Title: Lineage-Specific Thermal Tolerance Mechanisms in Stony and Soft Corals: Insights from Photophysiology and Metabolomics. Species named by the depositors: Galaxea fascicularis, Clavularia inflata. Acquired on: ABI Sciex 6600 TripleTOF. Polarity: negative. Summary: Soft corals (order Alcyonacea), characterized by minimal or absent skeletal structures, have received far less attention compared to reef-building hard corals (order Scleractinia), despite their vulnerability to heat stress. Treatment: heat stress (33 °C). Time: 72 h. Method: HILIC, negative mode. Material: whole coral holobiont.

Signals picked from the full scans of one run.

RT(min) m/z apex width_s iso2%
1.26 892.611 4.7e3 7 52
1.26 743.486 4.5e3 12 -
1.26 229.195 4.0e3 3 -
1.26 755.483 4.0e3 13 -
1.26 763.038 3.7e3 10 -
1.26 206.021 3.4e3 28 -
1.26 421.183 3.4e3 7 -
1.26 243.175 3.3e3 4 -
1.26 144.038 2.9e3 39 -
1.26 920.639 2.5e3 4 -
1.26 445.149 2.5e3 3 -
1.26 319.188 2.2e3 4 -
1.26 218.041 2.1e3 4 -
1.26 884.601 2.0e3 8 -
1.28 347.185 2.6e4 15 -
1.28 379.247 1.6e4 29 -
1.28 761.028 2.0e3 3 -
1.28 638.333 1.9e3 4 -
1.29 428.189 4.7e3 9 -
1.29 482.212 3.8e3 9 -
1.29 850.457 3.3e3 9 -
1.29 297.082 2.4e3 11 -
1.29 266.106 2.4e3 19 -
1.30 251.051 1.6e4 38 -
1.30 223.071 1.3e4 27 -
1.30 215.032 1.2e4 43 -
1.30 411.235 5.4e3 9 -
1.30 217.029 4.6e3 42 -
1.30 219.050 4.2e3 43 -
1.30 321.168 3.6e3 23 -
1.30 481.252 3.4e3 9 -
1.30 821.558 3.4e3 7 -
1.30 189.004 3.2e3 19 -
1.30 869.591 3.0e3 5 -
1.30 842.589 2.7e3 9 -
1.31 294.136 1.3e4 20 -
1.31 406.125 6.3e3 26 -
1.31 287.087 4.2e3 20 -
1.31 121.029 4.0e3 75 -
1.31 269.991 3.8e3 23 -
1.31 804.604 3.8e3 13 -
1.31 281.064 3.6e3 3 -
1.31 876.591 3.5e3 9 -
1.31 209.118 2.8e3 15 -
1.31 207.102 2.7e3 8 -
1.31 183.102 2.5e3 17 -
1.31 278.053 2.4e3 4 -
1.31 138.057 2.1e3 11 -
1.32 143.035 3.3e4 54 -
1.32 405.128 1.1e4 15 -
1.32 203.055 6.9e3 55 -
1.32 522.278 6.5e3 9 -
1.32 270.976 4.0e3 31 -
1.32 233.041 3.2e3 30 -
1.32 474.258 1.9e3 4 -
1.33 747.513 1.9e4 13 -
1.33 305.174 1.3e4 41 -
1.33 221.072 1.2e4 17 -
1.33 267.061 1.1e4 26 -
1.33 166.050 7.3e3 31 -
1.33 115.039 5.2e3 45 -
1.33 98.025 5.1e3 31 -
1.33 817.570 4.6e3 20 -
1.33 269.080 4.4e3 27 -
1.33 195.101 4.3e3 13 -
1.33 1016.562 3.0e3 11 -
1.33 115.076 2.9e3 5 -
1.33 381.189 2.9e3 17 -
1.33 362.240 2.7e3 9 -
1.33 79.957 2.6e3 38 -
1.33 407.253 2.4e3 7 -
1.33 193.086 2.3e3 6 -
1.33 865.487 2.3e3 5 -
1.34 114.935 1.2e4 73 -
1.34 287.164 7.2e3 10 -
1.34 278.080 6.1e3 15 -
1.34 392.209 4.6e3 22 -
1.34 85.029 3.2e3 9 -
1.35 97.029 1.2e4 48 -
1.35 365.230 1.1e4 4 -
1.35 257.055 4.7e3 11 -
1.35 303.158 4.3e3 13 -
1.35 339.119 2.7e3 14 -
1.35 283.189 2.4e3 7 -
1.35 838.563 2.2e3 5 -
1.36 331.189 3.0e4 7 -
1.36 113.024 2.5e4 13 -
1.36 309.204 2.2e4 18 -
1.36 266.149 1.3e4 67 -
1.36 794.535 8.5e3 8 -
1.36 71.014 3.7e3 23 -
1.36 131.034 3.3e3 9 -
1.38 349.087 1.4e4 17 -
1.38 268.081 1.1e4 18 -
1.38 99.009 7.3e3 35 -
1.38 385.123 5.7e3 17 -
1.38 868.482 3.9e3 8 -
1.38 296.114 3.1e3 4 -
1.38 357.199 2.9e3 3 -
1.38 484.152 2.7e3 5 -
1.38 661.332 2.4e3 4 -
1.39 797.555 1.2e4 9 -
1.39 223.096 1.2e4 9 -
1.39 397.183 1.0e4 13 -
1.39 850.581 5.8e3 8 -
1.39 171.102 5.8e3 28 -
1.39 460.179 4.7e3 10 -
1.39 205.086 3.6e3 11 -
1.40 862.574 2.0e4 5 24
1.40 383.205 1.3e4 7 -
1.40 868.575 1.1e4 9 -
1.40 863.479 9.9e3 14 -
1.40 161.096 4.4e3 10 -
1.40 363.215 4.2e3 12 -
1.40 230.102 4.1e3 30 -
1.40 281.062 3.8e3 11 -
1.40 261.185 2.1e3 3 -
1.41 812.551 1.7e4 9 -
1.41 808.555 7.6e3 10 -
1.41 835.566 4.6e3 7 -
1.41 817.563 3.7e3 7 -
1.41 866.562 3.4e3 7 -
1.41 876.582 3.1e3 6 -
1.41 345.204 2.8e3 5 -
1.41 175.112 2.8e3 13 -
1.41 783.537 2.2e3 3 -
1.42 796.553 2.2e4 11 -
1.42 848.559 1.6e4 6 -
1.42 237.112 1.4e4 12 -
1.42 903.545 9.1e3 24 -
1.42 1043.566 6.9e3 9 -
1.42 878.599 6.0e3 8 -
1.42 798.558 5.5e3 13 -
1.42 1070.582 5.4e3 7 -
1.42 286.091 3.8e3 18 -
1.42 219.101 3.6e3 26 -
1.42 139.076 3.3e3 9 -
1.42 836.557 2.7e3 3 -
1.42 458.164 2.6e3 5 -
1.42 323.071 2.0e3 7 -
1.43 784.511 1.6e4 8 -
1.43 283.154 1.3e4 7 -
1.43 395.168 1.2e4 9 -
1.43 854.563 1.0e4 5 -
1.43 329.174 8.1e3 23 -
1.43 681.345 4.9e3 11 -
1.43 657.245 4.1e3 19 -
1.43 441.206 3.7e3 7 -
1.43 806.571 2.8e3 9 -
1.43 603.342 2.7e3 4 -
1.43 766.537 2.7e3 5 -
1.43 577.246 2.5e3 11 -
1.43 341.209 2.5e3 4 -
1.43 293.127 2.4e3 6 -
1.43 306.082 2.3e3 17 -
1.43 777.556 2.2e3 6 -
1.44 375.215 1.7e4 17 -
1.44 563.318 1.4e4 10 -
1.44 395.240 1.2e4 13 -
1.44 776.530 4.5e3 7 -
1.44 842.565 3.6e3 5 -
1.44 404.119 2.6e3 7 -
1.45 627.299 1.5e4 8 -
1.45 322.068 1.4e4 15 -
1.45 599.298 1.4e4 7 -
1.45 626.318 8.9e3 8 -
1.45 840.545 8.1e3 5 -
1.45 245.028 7.1e3 7 -
1.45 324.066 5.5e3 15 -
1.45 267.144 4.9e3 68 -
1.45 821.500 4.6e3 7 -
1.45 730.462 4.2e3 43 -
1.45 406.124 3.7e3 23 -
1.45 539.309 3.6e3 11 -
1.45 675.345 3.5e3 6 -
1.45 325.084 3.0e3 17 -
1.45 357.203 2.8e3 7 -
1.45 880.609 2.6e3 6 -
1.45 1071.585 2.3e3 6 -
1.47 629.313 1.6e4 8 19
1.47 187.024 1.4e4 35 -
1.47 708.501 1.1e4 7 -
1.47 341.084 1.1e4 29 -
1.47 1069.578 8.9e3 8 -
1.47 122.975 7.3e3 51 -
1.47 244.026 6.5e3 31 -
1.47 387.090 5.6e3 22 -
1.47 771.501 5.5e3 9 -
1.47 369.075 4.6e3 23 -
1.47 906.625 3.8e3 7 -
1.47 795.550 3.2e3 6 -
1.47 345.168 3.0e3 27 -
1.47 719.207 2.8e3 5 -
1.47 398.120 2.3e3 5 -
1.47 745.481 2.3e3 4 -
1.48 346.078 9.9e3 20 -
1.48 649.330 4.5e3 6 -
1.48 954.571 4.1e3 13 -
1.48 174.042 3.6e3 23 -
1.48 213.007 3.1e3 21 -
1.48 1045.571 3.0e3 9 -
1.48 325.186 2.4e3 7 -
1.48 667.328 2.1e3 3 -
1.48 645.294 2.1e3 3 -
1.49 819.484 1.1e4 10 -
1.49 601.306 9.9e3 11 -
1.49 817.470 6.2e3 11 -
1.49 390.101 5.4e3 5 -
1.49 578.309 3.7e3 8 -
1.49 636.417 2.5e3 5 -
1.50 261.054 3.9e3 45 -
1.51 576.293 2.8e4 11 -
1.51 552.291 1.3e4 11 -
1.51 953.571 1.2e4 13 -
1.51 599.302 9.1e3 9 -
1.51 248.059 4.2e3 21 -
1.51 792.556 3.0e3 4 -
1.51 387.172 2.9e3 5 -
1.51 972.548 2.5e3 16 -
1.51 391.156 2.1e3 4 -
1.52 617.309 2.4e4 7 -
1.52 551.280 1.4e4 11 -
1.52 515.315 9.2e3 9 -
1.52 595.327 7.7e3 7 -
1.52 175.015 7.1e3 11 -
1.52 277.214 5.8e3 10 -
1.52 389.194 5.7e3 27 -
1.52 529.294 4.1e3 9 -
1.52 921.557 2.8e3 10 -
1.53 491.319 2.8e4 9 -
1.53 554.302 1.8e4 9 -
1.53 527.289 1.6e4 9 -
1.53 274.001 7.9e3 53 -
1.53 584.305 3.3e3 19 -
1.53 229.195 2.9e3 6 -
1.54 551.338 2.5e4 7 -
1.54 283.066 8.0e3 19 -
1.54 271.057 2.5e3 4 -
1.54 591.209 2.2e3 4 -
1.54 509.662 2.0e3 5 -
1.55 558.291 2.2e4 11 -
1.55 103.003 1.7e4 27 -
1.55 254.097 5.5e3 12 -
1.55 75.009 4.3e3 27 -
1.55 902.423 3.0e3 10 -
1.55 844.486 2.8e3 4 -
1.55 208.060 2.2e3 4 -
1.57 1021.561 3.2e4 10 -
1.57 347.258 3.0e4 7 -
1.57 489.303 2.1e4 9 -
1.57 1023.581 2.0e4 7 22
1.57 525.273 1.9e4 13 -
1.57 845.501 1.8e4 9 -
1.57 847.516 1.8e4 6 -
1.57 610.318 1.7e4 10 18
1.57 276.204 1.3e4 10 -
1.57 593.306 1.3e4 7 -
1.57 608.302 1.1e4 9 -
1.57 895.575 9.6e3 4 -
1.57 550.326 6.4e3 7 -
1.57 893.558 6.3e3 4 -
1.57 1059.548 5.2e3 17 -
1.57 653.315 4.3e3 7 -
1.57 587.300 3.9e3 7 -
1.57 738.415 3.6e3 21 -
1.57 585.295 3.6e3 3 -
1.57 387.249 3.5e3 6 -
1.57 635.263 2.8e3 7 -
1.57 544.284 2.7e3 6 -
1.57 279.122 2.5e3 7 -
1.57 364.111 2.5e3 6 -
1.58 1061.563 1.6e4 25 25
1.58 273.054 1.2e4 22 -
1.58 655.329 9.1e3 25 -
1.58 681.360 7.0e3 7 -
1.58 997.551 6.4e3 10 -
1.58 685.303 6.1e3 8 -
1.58 904.437 5.3e3 7 -
1.58 419.254 4.8e3 8 -
1.58 368.214 4.1e3 13 -
1.58 660.300 4.0e3 8 -
1.58 637.281 3.8e3 9 -
1.58 302.069 3.3e3 20 -
1.58 923.538 3.1e3 9 -
1.58 533.271 2.9e3 9 -
1.58 299.199 2.7e3 3 -
1.59 487.287 1.4e4 11 -
1.59 274.056 6.7e3 16 -
1.59 591.292 6.6e3 4 -
1.59 378.092 6.4e3 41 -
1.59 856.634 5.8e3 6 -
1.59 273.220 3.5e3 4 -
1.60 278.079 9.4e3 9 -
1.60 1036.552 5.5e3 11 -
1.60 700.361 4.8e3 14 -
1.60 598.279 4.3e3 13 -
1.60 581.206 4.2e3 31 -
1.60 972.546 3.4e3 17 -
1.60 245.017 3.3e3 7 -
1.60 567.297 3.1e3 5 -
1.60 406.128 3.1e3 5 -
1.60 945.529 2.4e3 5 -
1.60 318.215 1.9e3 3 -
1.61 267.097 2.5e4 29 -
1.61 521.249 1.4e4 10 -
1.61 589.283 9.1e3 9 -
1.61 871.619 8.3e3 5 -
1.61 153.030 7.8e3 26 -
1.61 394.226 4.4e3 24 -
1.61 499.265 4.0e3 8 -
1.61 531.272 3.1e3 8 -
1.61 281.061 3.1e3 6 -
1.61 101.060 2.8e3 5 -
1.61 804.603 2.7e3 8 -
1.62 463.288 1.5e4 7 -
1.62 399.138 1.1e4 25 -
1.62 523.306 1.0e4 11 -
1.62 393.225 8.6e3 21 -
1.62 346.101 6.0e3 9 -
1.62 279.232 2.9e3 19 -
1.63 142.050 1.0e4 29 -
1.63 277.059 5.7e3 9 -
1.63 302.112 2.9e3 17 -
1.63 126.001 2.8e3 9 -
1.64 483.261 6.7e3 9 -
1.64 681.347 6.0e3 3 -
1.64 304.081 4.8e3 8 -
1.64 387.168 4.6e3 14 -
1.64 293.128 2.2e3 6 -
1.65 737.413 8.1e3 22 -
1.65 626.315 5.4e3 10 -
1.65 863.552 4.7e3 8 -
1.65 230.012 4.7e3 46 -
1.65 345.091 4.2e3 12 -
1.65 711.425 3.7e3 4 -
1.65 210.022 3.0e3 19 -
1.65 257.060 2.9e3 8 -
1.65 415.206 2.8e3 5 -
1.65 362.134 2.7e3 6 -
1.65 327.230 2.7e3 10 -
1.65 325.190 2.4e3 4 -
1.65 306.178 2.4e3 3 -
1.65 253.046 2.2e3 5 -
1.67 843.486 8.3e3 7 -
1.67 667.328 2.3e3 9 -
1.68 315.195 2.0e4 7 -
1.68 228.033 1.9e4 21 -
1.68 301.102 4.0e3 8 -
1.68 297.185 3.9e3 5 -
1.69 563.318 1.2e4 9 -
1.69 623.339 9.6e3 8 -
1.69 383.206 9.2e3 7 -
1.69 125.029 8.8e3 5 -
1.69 363.179 7.5e3 37 -
1.69 277.143 4.6e3 17 -
1.69 154.050 3.0e3 19 -
1.70 968.518 8.7e3 39 -
1.70 177.039 4.4e3 53 -
1.70 844.488 4.3e3 11 -
1.70 295.153 3.6e3 15 -
1.70 194.045 3.4e3 19 -
1.70 527.250 3.3e3 16 -
1.70 1004.557 3.1e3 24 -
1.71 481.254 1.3e4 13 -
1.71 969.523 1.3e4 31 -
1.71 641.313 1.2e4 12 -
1.71 535.301 9.3e3 16 -
1.71 553.275 5.6e3 16 -
1.71 186.023 4.2e3 8 -
1.71 296.081 3.9e3 9 -
1.71 908.546 3.7e3 18 -
1.71 379.174 3.6e3 31 -
1.71 835.520 2.2e3 3 -
1.72 600.299 2.4e4 13 13
1.72 583.307 6.0e3 7 -
1.72 793.538 5.5e3 21 -
1.72 216.087 4.5e3 14 -
1.72 585.287 4.3e3 11 -
1.72 325.085 3.9e3 22 -
1.72 378.129 3.7e3 19 -
1.72 939.566 3.6e3 7 -
1.72 1047.573 3.5e3 21 -
1.72 197.020 2.0e3 4 -
1.72 999.570 2.0e3 5 -
1.73 1020.552 3.3e4 33 -
1.73 699.358 1.6e4 19 -
1.73 681.367 1.0e4 6 -
1.73 679.367 8.8e3 6 -
1.73 527.279 8.8e3 5 -
1.73 697.376 7.6e3 4 -
1.73 983.568 6.1e3 24 -
1.73 624.426 5.3e3 15 -
1.73 477.278 4.8e3 32 -
1.73 1003.558 3.9e3 35 -
1.73 239.064 3.4e3 13 -
1.73 965.509 3.1e3 15 -
1.73 331.139 3.1e3 4 -
1.73 180.066 2.9e3 9 -
1.73 187.096 2.7e3 5 -
1.73 229.036 2.3e3 11 -
